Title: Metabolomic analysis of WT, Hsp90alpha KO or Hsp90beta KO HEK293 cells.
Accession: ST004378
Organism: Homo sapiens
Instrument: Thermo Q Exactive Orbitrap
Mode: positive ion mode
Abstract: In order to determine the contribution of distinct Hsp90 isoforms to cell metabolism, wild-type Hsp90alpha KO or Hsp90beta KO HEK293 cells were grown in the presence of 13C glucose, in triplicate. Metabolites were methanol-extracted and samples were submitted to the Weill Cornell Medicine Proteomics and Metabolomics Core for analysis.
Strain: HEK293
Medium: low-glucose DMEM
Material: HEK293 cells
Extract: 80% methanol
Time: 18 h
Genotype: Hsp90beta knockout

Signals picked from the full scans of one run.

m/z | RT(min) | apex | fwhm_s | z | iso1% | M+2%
202.144 | 15.71 | 2.7e4 | 302 | - | - | -
349.230 | 15.73 | 7.5e4 | 14 | - | - | -
132.077 | 15.73 | 6.2e4 | 16 | - | - | -
135.055 | 15.73 | 5.6e4 | 317 | - | - | -
179.090 | 15.73 | 4.2e4 | 22 | - | - | -
321.912 | 15.73 | 3.0e4 | 83 | - | - | -
127.098 | 15.73 | 2.8e4 | 22 | - | - | -
207.159 | 15.73 | 2.6e4 | 324 | - | - | -
317.059 | 15.75 | 1.1e5 | 22 | - | - | -
219.083 | 15.75 | 1.1e5 | 21 | - | - | -
187.108 | 15.75 | 3.2e4 | 347 | - | - | -
213.075 | 15.75 | 2.4e4 | 23 | - | - | -
279.159 | 15.75 | 2.3e4 | 302 | - | - | -
157.108 | 15.75 | 2.3e4 | 14 | - | - | -
70.065 | 15.77 | 3.4e4 | 21 | - | - | -
371.212 | 15.77 | 2.9e4 | 15 | - | - | -
357.074 | 15.77 | 2.8e4 | 21 | - | - | -
164.120 | 15.77 | 2.3e4 | 255 | - | - | -
415.036 | 15.79 | 5.1e4 | 21 | - | - | -
392.129 | 15.79 | 3.4e4 | 14 | - | - | -
146.117 | 15.79 | 2.4e4 | 294 | - | - | -
319.119 | 15.79 | 2.3e4 | 21 | - | - | -
175.113 | 15.81 | 1.0e5 | 10 | - | - | -
170.096 | 15.81 | 5.1e4 | 140 | - | - | -
102.131 | 15.81 | 3.7e4 | 22 | - | - | -
89.115 | 15.81 | 3.2e4 | 246 | - | - | -
393.042 | 15.81 | 2.4e4 | 22 | - | - | -
375.043 | 15.81 | 2.3e4 | 23 | - | - | -
395.976 | 15.88 | 2.5e4 | 31 | - | - | -
604.088 | 15.90 | 1.6e5 | 16 | 1 | 17 | 23
603.023 | 15.90 | 1.1e5 | 16 | - | - | -
422.035 | 15.90 | 1.0e5 | 14 | - | - | -
603.084 | 15.90 | 4.4e4 | 16 | - | - | -
410.026 | 15.90 | 3.5e4 | 16 | - | - | -
625.005 | 15.90 | 3.4e4 | 16 | - | - | -
755.152 | 15.90 | 2.9e4 | 13 | - | - | -
607.098 | 15.90 | 2.6e4 | 16 | 1 | 53 | -
581.041 | 15.90 | 2.5e4 | 14 | - | - | -
631.025 | 15.90 | 2.3e4 | 13 | - | - | -
598.068 | 15.92 | 2.6e5 | 16 | 1 | 18 | 9
405.009 | 15.92 | 1.3e5 | 17 | - | - | -
189.135 | 15.92 | 1.1e5 | 21 | - | - | -
609.104 | 15.92 | 6.8e4 | 14 | - | - | -
609.043 | 15.92 | 6.7e4 | 14 | - | - | -
614.060 | 15.92 | 3.6e4 | 14 | - | - | -
601.077 | 15.92 | 2.7e4 | 14 | - | - | -
126.091 | 15.99 | 3.5e4 | 326 | - | - | -
108.057 | 15.99 | 2.7e4 | 289 | - | - | -
102.091 | 16.01 | 1.1e5 | 323 | - | - | -
154.086 | 16.01 | 3.0e4 | 320 | - | - | -
142.086 | 16.03 | 4.0e4 | 324 | - | - | -
378.114 | 16.03 | 3.5e4 | 16 | - | - | -
272.020 | 16.05 | 4.5e4 | 16 | - | - | -
94.065 | 16.05 | 2.5e4 | 308 | - | - | -
294.001 | 16.08 | 3.8e4 | 18 | - | - | -
810.137 | 16.14 | 4.0e4 | 20 | 1 | 43 | -
316.961 | 16.16 | 3.0e4 | 93 | - | - | -
155.081 | 16.19 | 4.0e4 | 209 | - | - | -
203.007 | 16.19 | 3.3e4 | 93 | - | - | -
263.027 | 16.21 | 6.1e4 | 110 | - | - | -
300.983 | 16.21 | 4.7e4 | 89 | - | - | -
396.873 | 16.21 | 3.2e4 | 63 | - | - | -
109.076 | 16.21 | 3.0e4 | 311 | - | - | -
118.123 | 16.25 | 6.2e4 | 359 | - | - | -
379.916 | 16.27 | 2.5e4 | 61 | - | - | -
460.837 | 16.27 | 2.3e4 | 61 | - | - | -
458.847 | 16.34 | 2.9e4 | 61 | - | - | -
116.143 | 16.36 | 6.3e4 | 316 | - | - | -
378.029 | 16.38 | 4.9e4 | 32 | - | - | -
372.009 | 16.41 | 5.8e4 | 33 | - | - | -
376.964 | 16.41 | 3.2e4 | 30 | - | - | -
360.883 | 16.47 | 3.5e4 | 58 | - | - | -
222.000 | 16.47 | 2.9e4 | 121 | - | - | -
382.984 | 16.47 | 2.6e4 | 34 | - | - | -
240.925 | 16.50 | 1.2e5 | 66 | - | - | -
133.076 | 16.50 | 2.5e4 | 286 | - | - | -
100.112 | 16.52 | 5.5e4 | 306 | - | - | -
102.125 | 16.52 | 4.4e4 | 83 | - | - | -
158.922 | 16.52 | 3.9e4 | 74 | - | - | -
297.916 | 16.52 | 3.7e4 | 71 | - | - | -
141.102 | 16.52 | 2.4e4 | 311 | - | - | -
300.891 | 16.54 | 2.4e4 | 65 | - | - | -
138.086 | 16.56 | 3.5e4 | 353 | - | - | -
167.048 | 16.58 | 8.6e4 | 191 | - | - | -
440.837 | 16.58 | 2.9e4 | 52 | - | - | -
124.076 | 16.63 | 4.7e4 | 323 | - | - | -
262.907 | 16.65 | 2.4e5 | 62 | - | - | -
80.948 | 16.65 | 2.4e4 | 84 | - | - | -
382.865 | 16.67 | 5.2e4 | 50 | - | - | -
259.961 | 16.67 | 4.9e4 | 73 | - | - | -
418.855 | 16.67 | 3.5e4 | 60 | - | - | -
320.891 | 16.72 | 3.9e4 | 54 | - | - | -
169.097 | 16.72 | 2.6e4 | 79 | - | - | -
339.923 | 16.74 | 5.3e4 | 95 | - | - | -
183.975 | 16.76 | 1.6e5 | 94 | - | - | -
341.959 | 16.76 | 2.3e4 | 94 | - | - | -
284.888 | 16.85 | 4.6e4 | 46 | - | - | -
180.904 | 16.85 | 3.0e4 | 63 | - | - | -
456.858 | 16.85 | 3.0e4 | 56 | - | - | -
241.959 | 16.85 | 2.5e4 | 95 | - | - | -
234.077 | 16.87 | 8.1e4 | 109 | - | - | -
109.084 | 16.89 | 6.2e4 | 322 | - | - | -
158.037 | 16.89 | 5.4e4 | 312 | - | - | -
219.977 | 16.89 | 5.0e4 | 92 | - | - | -
284.970 | 16.89 | 3.0e4 | 79 | - | - | -
220.925 | 16.91 | 2.5e4 | 52 | - | - | -
113.107 | 16.96 | 3.3e4 | 322 | - | - | -
199.169 | 16.96 | 2.9e4 | 308 | - | - | -
259.190 | 16.98 | 3.6e4 | 349 | - | - | -
162.907 | 16.98 | 2.6e4 | 57 | - | - | -
234.133 | 17.05 | 3.1e4 | 306 | - | - | -
188.176 | 17.09 | 5.7e4 | 86 | - | - | -
146.081 | 17.09 | 4.9e4 | 326 | - | - | -
131.118 | 17.11 | 1.8e5 | 368 | - | - | -
543.985 | 17.11 | 5.7e4 | 21 | - | - | -
181.163 | 17.11 | 4.9e4 | 310 | - | - | -
183.061 | 17.11 | 4.4e4 | 130 | - | - | -
75.100 | 17.11 | 4.1e4 | 316 | - | - | -
522.004 | 17.11 | 3.9e4 | 20 | - | - | -
160.097 | 17.11 | 3.2e4 | 305 | - | - | -
145.133 | 17.11 | 3.1e4 | 318 | - | - | -
583.976 | 17.11 | 2.8e4 | 21 | - | - | -
166.054 | 17.11 | 2.6e4 | 115 | - | - | -
464.004 | 17.11 | 2.3e4 | 6 | - | - | -
665.128 | 17.13 | 2.1e5 | 12 | 1 | 30 | 15
225.072 | 17.13 | 9.8e4 | 128 | - | - | -
329.005 | 17.13 | 9.6e4 | 150 | - | - | -
687.110 | 17.13 | 9.0e4 | 13 | 1 | 27 | -
339.103 | 17.13 | 7.8e4 | 14 | - | - | -
276.071 | 17.13 | 7.4e4 | 14 | - | - | -
660.172 | 17.13 | 6.3e4 | 12 | - | - | -
360.032 | 17.13 | 6.2e4 | 14 | - | - | -
428.037 | 17.13 | 4.2e4 | 21 | - | - | -
442.023 | 17.13 | 3.1e4 | 18 | - | - | -
390.348 | 17.13 | 2.3e4 | 294 | - | - | -
304.066 | 17.15 | 2.2e5 | 14 | 1 | 13 | -
464.018 | 17.15 | 2.0e5 | 20 | 1 | 15 | 8
227.060 | 17.15 | 1.9e5 | 175 | - | - | -
194.045 | 17.15 | 7.1e4 | 14 | - | - | -
286.055 | 17.15 | 5.0e4 | 14 | - | - | -
212.055 | 17.15 | 4.5e4 | 14 | - | - | -
385.072 | 17.15 | 4.2e4 | 16 | - | - | -
258.060 | 17.15 | 4.1e4 | 16 | - | - | -
300.645 | 17.15 | 3.5e4 | 127 | - | - | -
149.060 | 17.15 | 3.1e4 | 266 | - | - | -
103.125 | 17.15 | 3.0e4 | 131 | - | - | -
89.060 | 17.15 | 2.6e4 | 323 | - | - | -
709.092 | 17.15 | 2.4e4 | 10 | - | - | -
151.096 | 17.17 | 1.3e5 | 379 | - | - | -
388.022 | 17.17 | 1.3e5 | 20 | 1 | 14 | -
86.060 | 17.17 | 1.1e5 | 367 | - | - | -
486.000 | 17.17 | 7.4e4 | 22 | - | - | -
203.061 | 17.17 | 6.7e4 | 130 | - | - | -
406.055 | 17.17 | 6.3e4 | 14 | - | - | -
407.054 | 17.17 | 3.3e4 | 16 | - | - | -
561.980 | 17.17 | 2.5e4 | 13 | - | - | -
161.071 | 17.17 | 2.4e4 | 218 | - | - | -
136.076 | 17.20 | 8.1e4 | 379 | - | - | -
236.113 | 17.20 | 4.2e4 | 279 | - | - | -
156.102 | 17.20 | 3.6e4 | 320 | - | - | -
401.050 | 17.20 | 3.3e4 | 18 | - | - | -
150.091 | 17.20 | 2.8e4 | 325 | - | - | -
158.165 | 17.20 | 2.4e4 | 74 | - | - | -
139.087 | 17.22 | 5.8e4 | 316 | - | - | -
410.004 | 17.22 | 2.9e4 | 22 | - | - | -
178.950 | 17.24 | 4.0e4 | 90 | - | - | -
135.101 | 17.26 | 3.1e4 | 255 | - | - | -
170.117 | 17.26 | 2.9e4 | 308 | - | - | -
88.076 | 17.31 | 1.6e5 | 368 | - | - | -
168.123 | 17.31 | 5.6e4 | 323 | - | - | -
193.143 | 17.31 | 4.9e4 | 342 | - | - | -
191.164 | 17.31 | 2.9e4 | 323 | - | - | -
149.023 | 17.31 | 2.6e4 | 256 | - | - | -
100.076 | 17.33 | 1.3e5 | 379 | - | - | -
211.096 | 17.33 | 2.9e4 | 301 | - | - | -
262.982 | 17.33 | 2.7e4 | 53 | - | - | -
195.977 | 17.35 | 2.5e5 | 95 | - | - | -
128.107 | 17.35 | 5.1e4 | 322 | - | - | -
140.107 | 17.35 | 3.6e4 | 314 | - | - | -
188.128 | 17.35 | 3.6e4 | 349 | - | - | -
282.973 | 17.37 | 2.0e5 | 87 | 1 | 13 | -
301.967 | 17.37 | 1.2e5 | 88 | 1 | 17 | -
110.060 | 17.37 | 5.1e4 | 323 | - | - | -
102.131 | 17.37 | 4.7e4 | 92 | - | - | -
186.912 | 17.37 | 4.2e4 | 17 | - | - | -
107.070 | 17.39 | 7.7e4 | 325 | - | - | -
131.162 | 17.42 | 2.6e5 | 387 | - | - | -
186.034 | 17.42 | 2.1e5 | 158 | - | - | -
206.027 | 17.42 | 7.2e4 | 79 | - | - | -
361.905 | 17.42 | 4.9e4 | 16 | 1 | 32 | -
323.949 | 17.42 | 3.2e4 | 63 | - | - | -
331.002 | 17.42 | 2.9e4 | 304 | - | - | -
144.927 | 17.42 | 2.5e4 | 58 | - | - | -
306.941 | 17.42 | 2.4e4 | 16 | - | - | -
182.982 | 17.42 | 2.4e4 | 57 | - | - | -
247.004 | 17.44 | 6.5e4 | 18 | - | - | -
284.888 | 17.44 | 5.1e4 | 16 | - | - | -
184.045 | 17.44 | 2.9e4 | 113 | - | - | -
104.992 | 17.46 | 7.8e4 | 67 | - | - | -
222.005 | 17.46 | 5.8e4 | 80 | - | - | -
